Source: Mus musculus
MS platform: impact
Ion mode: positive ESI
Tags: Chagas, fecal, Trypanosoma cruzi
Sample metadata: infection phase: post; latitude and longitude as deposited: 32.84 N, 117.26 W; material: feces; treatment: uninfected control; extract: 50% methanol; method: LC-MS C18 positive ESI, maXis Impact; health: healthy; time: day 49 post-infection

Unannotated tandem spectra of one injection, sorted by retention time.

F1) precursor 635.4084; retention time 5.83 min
(131.0753, 0.7)
(563.3785, 21.1)
(564.3818, 6.3)
(565.3867, 1.2)
(635.3992, 100.0)

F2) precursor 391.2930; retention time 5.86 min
(105.0758, 6.1)
(107.0914, 9.3)
(109.1071, 6.6)
(119.0908, 7.0)
(121.1065, 7.1)
(131.0912, 5.5)
(133.1065, 10.7)
(135.1224, 6.9)
(145.1064, 57.5)
(146.1098, 6.9)
(147.1220, 15.4)
(149.1376, 23.5)
(157.1063, 5.3)
(159.1219, 13.7)
(161.1378, 12.2)
(171.1210, 4.9)
(173.1364, 6.2)
(185.1365, 7.5)
(187.1523, 6.3)
(199.1527, 22.0)
(201.1687, 17.2)
(213.1682, 17.2)
(215.1837, 23.0)
(227.1472, 5.7)
(227.1840, 12.1)
(245.1576, 9.3)
(259.1739, 5.0)
(309.2612, 100.0)
(310.2645, 24.4)
(319.2456, 9.3)
(327.2708, 5.4)
(337.2561, 22.9)
(338.2591, 5.4)
(355.2668, 54.9)
(356.2708, 15.0)
(373.2763, 7.4)

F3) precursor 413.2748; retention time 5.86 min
(93.0751, 0.8)
(95.0914, 0.9)
(107.0921, 1.5)
(109.1069, 1.0)
(121.1069, 1.2)
(133.1046, 1.6)
(135.1216, 1.6)
(145.1057, 1.4)
(147.1234, 2.4)
(149.1375, 2.0)
(159.1227, 1.6)
(161.1391, 2.0)
(163.1530, 1.1)
(173.1363, 0.7)
(175.1518, 1.4)
(187.1529, 0.9)
(199.1503, 1.1)
(201.1657, 0.8)
(211.1517, 0.9)
(213.1679, 1.2)
(215.1845, 1.3)
(225.1675, 0.6)
(247.1720, 0.6)
(253.1994, 0.8)
(255.2150, 0.7)
(309.2641, 0.7)
(355.2685, 1.5)
(356.2702, 0.8)
(357.2822, 3.3)
(392.2500, 1.2)
(392.7527, 2.3)
(395.2952, 0.7)
(401.2531, 0.8)
(401.7579, 2.5)
(411.2229, 1.6)
(413.2692, 100.0)

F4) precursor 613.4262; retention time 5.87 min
(59.0580, 3.2)
(103.0813, 26.4)
(117.0967, 6.0)
(131.0756, 100.0)
(132.0776, 6.9)
(149.1358, 5.0)
(175.1385, 4.0)
(189.1169, 4.7)
(309.2609, 11.6)
(337.2508, 3.8)
(355.2349, 3.1)
(355.2666, 12.1)
(357.2791, 3.7)
(373.2773, 6.6)
(374.2803, 3.5)

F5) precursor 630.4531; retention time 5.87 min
(103.0813, 18.7)
(117.0947, 9.1)
(131.0756, 100.0)
(132.0790, 4.5)
(175.1351, 5.2)
(189.1170, 10.6)
(247.1589, 7.3)
(355.2695, 6.7)
(373.2757, 4.3)
(413.2709, 3.8)
(563.3798, 39.3)

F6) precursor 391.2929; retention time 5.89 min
(95.0914, 7.5)
(105.0753, 7.0)
(107.0910, 11.3)
(109.1066, 9.0)
(119.0907, 9.4)
(121.1061, 8.3)
(131.0905, 6.3)
(133.1060, 12.3)
(135.1216, 6.2)
(145.1061, 62.6)
(146.1096, 7.2)
(147.1218, 20.1)
(149.1376, 24.0)
(157.1059, 5.9)
(159.1217, 15.5)
(161.1370, 12.3)
(163.1526, 5.5)
(171.1212, 5.6)
(173.1377, 7.9)
(185.1368, 8.2)
(187.1526, 9.3)
(199.1528, 24.0)
(201.1676, 19.6)
(213.1680, 17.8)
(215.1834, 21.2)
(227.1474, 7.7)
(227.1832, 11.5)
(245.1575, 9.3)
(309.2611, 100.0)
(310.2641, 22.4)
(319.2455, 9.5)
(337.2554, 22.4)
(338.2593, 6.2)
(355.2664, 54.5)
(356.2699, 12.5)
(373.2770, 6.4)

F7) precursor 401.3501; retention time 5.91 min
(81.0756, 18.9)
(93.0769, 13.9)
(95.0907, 18.8)
(105.0751, 14.7)
(107.0910, 32.4)
(109.1065, 39.2)
(119.0908, 23.3)
(121.1068, 45.2)
(123.1214, 17.5)
(127.1171, 29.4)
(133.1062, 41.2)
(135.1219, 68.5)
(145.1070, 23.6)
(147.1229, 51.8)
(149.1373, 41.2)
(159.1215, 33.2)
(161.1382, 55.7)
(163.1517, 21.8)
(175.1529, 35.6)
(177.1683, 13.3)
(187.1533, 19.3)
(189.1680, 29.1)
(201.1679, 45.6)
(203.1839, 26.7)
(215.1836, 44.8)
(217.1979, 17.1)
(229.1998, 17.5)
(243.2139, 13.4)
(255.2129, 17.5)
(257.2297, 12.9)
(273.2256, 11.2)
(297.2607, 14.7)
(355.3412, 13.6)
(365.3239, 40.3)
(383.3339, 100.0)
(384.3383, 25.6)

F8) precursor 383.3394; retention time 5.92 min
(81.0758, 11.2)
(91.0593, 10.9)
(93.0759, 19.9)
(95.0916, 35.7)
(102.0968, 37.5)
(104.1127, 22.1)
(105.0740, 15.2)
(107.0902, 34.5)
(109.1079, 23.9)
(119.0900, 17.7)
(121.1068, 32.3)
(127.1171, 17.2)
(131.0911, 11.6)
(133.1066, 17.7)
(135.1220, 54.5)
(145.1063, 21.1)
(147.1221, 48.0)
(149.1360, 32.8)
(153.1314, 9.4)
(159.1201, 21.3)
(161.1380, 49.7)
(163.1511, 18.8)
(173.1371, 15.9)
(175.1520, 28.3)
(177.1692, 9.6)
(187.1498, 9.3)
(189.1668, 22.5)
(201.1678, 34.2)
(203.1852, 12.4)
(215.1830, 29.3)
(255.2138, 14.2)
(257.2307, 16.5)
(273.2276, 10.1)
(297.2603, 18.6)
(365.3209, 20.4)
(383.3346, 100.0)

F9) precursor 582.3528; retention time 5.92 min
(146.0652, 100.0)
(147.0681, 10.0)
(174.0594, 49.4)
(175.0629, 7.2)
(192.0702, 70.6)
(193.0735, 6.9)
(337.2560, 3.4)
(355.2668, 8.5)

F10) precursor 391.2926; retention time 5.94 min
(95.0919, 14.7)
(105.0747, 17.3)
(107.0908, 23.1)
(109.1059, 14.5)
(119.0906, 25.1)
(121.1063, 17.4)
(131.0904, 16.9)
(133.1061, 24.6)
(135.1220, 16.7)
(145.1059, 73.7)
(147.1219, 100.0)
(148.1246, 13.4)
(149.1374, 27.7)
(157.1063, 17.4)
(159.1220, 29.9)
(161.1373, 35.1)
(185.1371, 17.9)
(187.1531, 16.4)
(197.1370, 17.7)
(199.1530, 43.1)
(201.1673, 22.1)
(211.1534, 18.1)
(213.1679, 44.8)
(215.1838, 40.5)
(227.1827, 12.0)
(307.2463, 27.4)
(309.2614, 80.1)
(310.2652, 18.8)
(325.2570, 85.4)
(326.2586, 20.8)
(327.2713, 25.2)
(335.2412, 21.8)
(337.2556, 23.7)
(353.2501, 24.7)
(355.2653, 48.0)
(371.2610, 18.1)

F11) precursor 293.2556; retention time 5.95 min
(67.0618, 22.1)
(79.0604, 13.2)
(81.0761, 59.7)
(83.0556, 5.4)
(91.0607, 9.9)
(93.0740, 9.9)
(95.0919, 100.0)
(96.0964, 5.8)
(97.0711, 6.0)
(105.0725, 6.0)
(107.0909, 20.5)
(109.0721, 5.2)
(109.1068, 36.5)
(117.0757, 5.2)
(119.0899, 13.1)
(121.1068, 22.0)
(123.0883, 7.5)
(123.1212, 5.7)
(131.0909, 21.0)
(133.1053, 17.7)
(135.1210, 24.6)
(136.1254, 6.0)
(145.1072, 11.3)
(148.1260, 5.7)
(149.1010, 11.3)
(149.1382, 16.1)
(151.1183, 11.1)
(159.1215, 7.0)
(161.1388, 7.7)
(163.1169, 6.3)
(173.1354, 11.2)
(177.1340, 7.7)
(261.2265, 5.6)

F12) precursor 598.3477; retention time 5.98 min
(146.0656, 7.5)
(162.0600, 97.8)
(163.0644, 9.4)
(190.0542, 53.0)
(191.0567, 5.5)
(208.0648, 100.0)
(209.0683, 11.2)
(245.1586, 4.4)
(337.2550, 5.0)
(355.2662, 57.3)
(356.2701, 16.1)
(462.2682, 6.4)

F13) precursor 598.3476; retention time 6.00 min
(146.0655, 35.6)
(147.0684, 4.7)
(162.0601, 95.0)
(163.0636, 9.0)
(190.0543, 61.3)
(191.0583, 4.7)
(199.1529, 3.3)
(208.0650, 100.0)
(209.0685, 8.9)
(213.1689, 4.1)
(245.1572, 5.5)
(311.1445, 3.0)
(337.2558, 6.7)
(355.2663, 80.2)
(356.2694, 20.2)
(357.2720, 4.5)
(462.2709, 6.1)

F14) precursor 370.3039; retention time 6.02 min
(85.0345, 100.0)
(86.0389, 4.5)
(91.0593, 3.4)
(95.0913, 6.3)
(103.0452, 3.1)
(105.0737, 3.9)
(107.0928, 6.9)
(109.1073, 9.1)
(119.0904, 5.5)
(121.1065, 6.8)
(131.0898, 4.2)
(133.1048, 8.9)
(135.1218, 13.1)
(144.1061, 16.2)
(145.1088, 5.2)
(147.1239, 10.9)
(149.1384, 6.0)
(157.1067, 6.8)
(159.1222, 11.2)
(161.1343, 3.8)
(171.1216, 4.8)
(173.1391, 6.0)
(185.1386, 6.1)
(191.1832, 9.1)
(192.1874, 3.3)
(199.1526, 6.1)
(211.1492, 4.0)
(213.1647, 6.0)
(261.1879, 6.5)
(268.2676, 12.0)
(282.0287, 3.3)
(311.2253, 14.9)
(337.2584, 5.5)
(355.2690, 21.7)
(368.2556, 3.7)
(370.2997, 57.9)

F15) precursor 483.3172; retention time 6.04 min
(95.0913, 5.5)
(121.1063, 5.9)
(133.1088, 3.8)
(145.1042, 2.8)
(147.1231, 3.5)
(149.1017, 49.0)
(149.1369, 5.4)
(150.1025, 7.6)
(159.1210, 2.6)
(161.1395, 3.5)
(173.1378, 3.6)
(175.1161, 6.3)
(175.1548, 2.8)
(187.1529, 3.0)
(189.1315, 17.9)
(189.1681, 2.6)
(203.1480, 3.2)
(282.0349, 4.2)
(299.1481, 3.0)
(333.2451, 13.5)
(334.2479, 3.7)
(339.2734, 3.4)
(409.3478, 5.7)
(410.3541, 3.2)
(427.3514, 2.7)
(428.2131, 2.7)
(447.2406, 2.7)
(465.2995, 9.8)
(467.2032, 4.5)
(478.2152, 5.8)
(481.2893, 10.0)
(483.3102, 100.0)

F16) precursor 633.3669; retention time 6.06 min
(85.0346, 10.7)
(91.0600, 2.0)
(93.0746, 2.0)
(95.0906, 2.0)
(105.0744, 2.2)
(109.1072, 1.7)
(117.0752, 3.0)
(119.0909, 3.0)
(122.0320, 4.4)
(129.0748, 1.9)
(130.0535, 2.7)
(130.0916, 10.9)
(131.0918, 4.6)
(133.1053, 3.9)
(135.1218, 1.7)
(143.0892, 1.8)
(144.1063, 7.8)
(145.1070, 2.5)
(147.1203, 1.7)
(148.1016, 2.8)
(157.1070, 2.0)
(159.1228, 3.2)
(164.0425, 3.7)
(169.1055, 1.7)
(171.1234, 1.9)
(183.0698, 2.9)
(243.1500, 2.3)
(274.1143, 3.7)
(411.2566, 7.5)
(412.2607, 2.5)
(456.3136, 3.7)
(472.3450, 2.8)
(504.3159, 2.3)
(563.3757, 9.9)
(564.3829, 2.3)
(633.3585, 100.0)

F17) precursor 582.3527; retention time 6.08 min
(146.0653, 100.0)
(147.0678, 10.0)
(162.0604, 13.3)
(174.0599, 58.5)
(175.0634, 7.7)
(190.0548, 7.4)
(192.0703, 59.7)
(193.0731, 6.4)
(208.0656, 10.5)
(337.2546, 4.0)
(355.2669, 9.3)
(356.2653, 3.5)
(357.2794, 3.4)

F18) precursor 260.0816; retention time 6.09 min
(159.0736, 3.2)
(175.0497, 4.2)
(200.0747, 6.6)
(203.0447, 21.6)
(204.0502, 3.1)
(212.0753, 4.9)
(216.0522, 15.1)
(217.0583, 4.1)
(228.0529, 3.8)
(230.0316, 12.0)
(245.0545, 100.0)
(246.0573, 10.3)
(247.0536, 4.0)

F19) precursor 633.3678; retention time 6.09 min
(81.0768, 2.8)
(85.0341, 12.3)
(95.0908, 3.6)
(109.1082, 3.2)
(117.0750, 5.8)
(117.0974, 2.7)
(119.0917, 4.3)
(122.0322, 3.0)
(130.0550, 3.0)
(130.0918, 9.6)
(131.0904, 3.9)
(133.0687, 3.1)
(143.0911, 3.1)
(144.1091, 11.5)
(145.1099, 4.6)
(147.0867, 2.9)
(164.0436, 4.6)
(210.1414, 2.5)
(227.1582, 2.8)
(243.1529, 4.0)
(261.1420, 4.6)
(274.1140, 5.2)
(335.2191, 2.6)
(355.2683, 4.1)
(374.2295, 6.7)
(411.2552, 5.2)
(456.3076, 3.2)
(470.3307, 3.0)
(472.3473, 3.0)
(536.2372, 6.5)
(548.3567, 3.4)
(563.3771, 28.1)
(564.3726, 7.4)
(631.3909, 5.6)
(631.4487, 2.6)
(633.3590, 100.0)

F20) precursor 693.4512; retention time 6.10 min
(131.0742, 0.8)
(621.4193, 12.5)
(622.4240, 3.8)
(623.4272, 0.7)
(693.4409, 100.0)

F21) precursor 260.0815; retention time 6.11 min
(158.0638, 3.6)
(159.0731, 3.8)
(175.0488, 6.0)
(200.0764, 4.8)
(203.0442, 24.6)
(204.0474, 4.3)
(212.0748, 4.2)
(216.0509, 17.8)
(217.0580, 4.6)
(228.0509, 3.7)
(230.0316, 9.4)
(245.0541, 100.0)
(246.0583, 12.8)
(247.0502, 3.3)
(260.0776, 6.8)

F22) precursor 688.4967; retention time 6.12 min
(103.0810, 13.2)
(117.0962, 7.8)
(131.0753, 100.0)
(132.0785, 7.1)
(175.1362, 6.2)
(189.1164, 10.6)
(247.1577, 4.3)
(621.4190, 24.5)

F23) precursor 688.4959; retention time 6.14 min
(103.0797, 10.5)
(117.0961, 9.8)
(131.0752, 100.0)
(132.0789, 8.0)
(175.1381, 8.0)
(189.1176, 13.6)
(247.1602, 5.9)
(621.4203, 24.6)

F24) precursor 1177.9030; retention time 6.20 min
(339.2715, 5.0)
(357.2821, 100.0)
(358.2853, 25.7)
(359.2883, 3.2)
(375.2925, 18.7)
(376.2958, 4.9)
(785.5936, 13.7)
(786.5974, 7.4)

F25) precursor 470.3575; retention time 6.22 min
(79.0607, 4.4)
(81.0745, 4.8)
(85.0348, 50.2)
(86.0383, 3.9)
(93.0775, 5.6)
(95.0926, 7.0)
(107.0906, 6.7)
(109.1078, 5.6)
(119.0901, 3.8)
(121.1070, 18.3)
(125.1018, 4.4)
(133.1073, 3.5)
(135.1217, 15.6)
(144.1072, 14.2)
(147.1215, 5.9)
(149.1001, 4.7)
(149.1373, 6.7)
(161.1341, 7.4)
(165.0954, 3.7)
(165.1320, 4.9)
(175.1527, 3.5)
(179.1479, 3.5)
(181.1274, 5.6)
(231.2148, 4.1)
(241.2009, 3.5)
(259.2115, 8.7)
(277.2192, 37.6)
(278.2230, 10.8)
(361.2400, 8.1)
(379.2520, 7.7)
(380.2513, 4.0)
(431.2503, 5.2)
(449.2659, 4.9)
(467.2703, 4.1)
(467.3092, 5.2)
(470.3508, 100.0)

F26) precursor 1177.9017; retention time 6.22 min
(339.2706, 4.7)
(357.2819, 100.0)
(358.2848, 25.6)
(359.2886, 3.5)
(375.2925, 17.8)
(376.2957, 4.2)
(785.5934, 11.1)
(786.5969, 6.0)

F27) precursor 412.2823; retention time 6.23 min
(93.0759, 8.0)
(95.0915, 12.4)
(105.0767, 7.5)
(107.0926, 16.8)
(109.1059, 14.8)
(119.0895, 10.0)
(121.1059, 15.9)
(123.1211, 8.3)
(133.1062, 17.7)
(135.0850, 6.2)
(135.1218, 34.4)
(145.1051, 12.6)
(147.1208, 21.2)
(149.1381, 17.1)
(159.1217, 18.6)
(161.1382, 23.3)
(163.1550, 14.8)
(171.1222, 6.5)
(175.1502, 13.1)
(189.1672, 6.3)
(195.1421, 10.7)
(199.1548, 10.3)
(201.1700, 8.5)
(203.1857, 7.2)
(213.1682, 7.9)
(215.1821, 17.1)
(221.1570, 10.2)
(235.1733, 9.6)
(243.2136, 10.6)
(247.1737, 16.4)
(261.1901, 9.3)
(275.2039, 9.2)
(337.2547, 8.2)
(355.2643, 18.5)
(357.2829, 100.0)
(358.2831, 26.7)

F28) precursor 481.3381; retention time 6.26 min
(90.0596, 3.8)
(95.0922, 4.1)
(149.1013, 19.2)
(150.1051, 3.6)
(184.0782, 12.4)
(189.1295, 6.0)
(191.1083, 9.2)
(306.2823, 100.0)
(307.2851, 35.1)
(308.2851, 6.1)
(313.2182, 5.7)
(341.2108, 7.1)
(397.2744, 15.1)
(398.2747, 3.9)
(437.2682, 3.8)

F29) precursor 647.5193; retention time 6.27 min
(95.0908, 5.0)
(109.1071, 3.4)
(123.1226, 4.5)
(137.1380, 4.0)
(161.1388, 3.8)
(243.2130, 4.7)
(261.2252, 21.4)
(262.2283, 5.4)
(279.2355, 100.0)
(280.2397, 19.0)
(297.2462, 26.0)
(298.2509, 6.2)
(315.2557, 3.1)

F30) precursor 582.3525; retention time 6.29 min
(146.0650, 100.0)
(147.0688, 9.8)
(174.0597, 65.4)
(175.0632, 7.7)
(192.0702, 90.5)
(193.0731, 11.4)
(245.1585, 4.9)
(337.2570, 3.2)
(355.2663, 68.2)
(356.2695, 18.4)
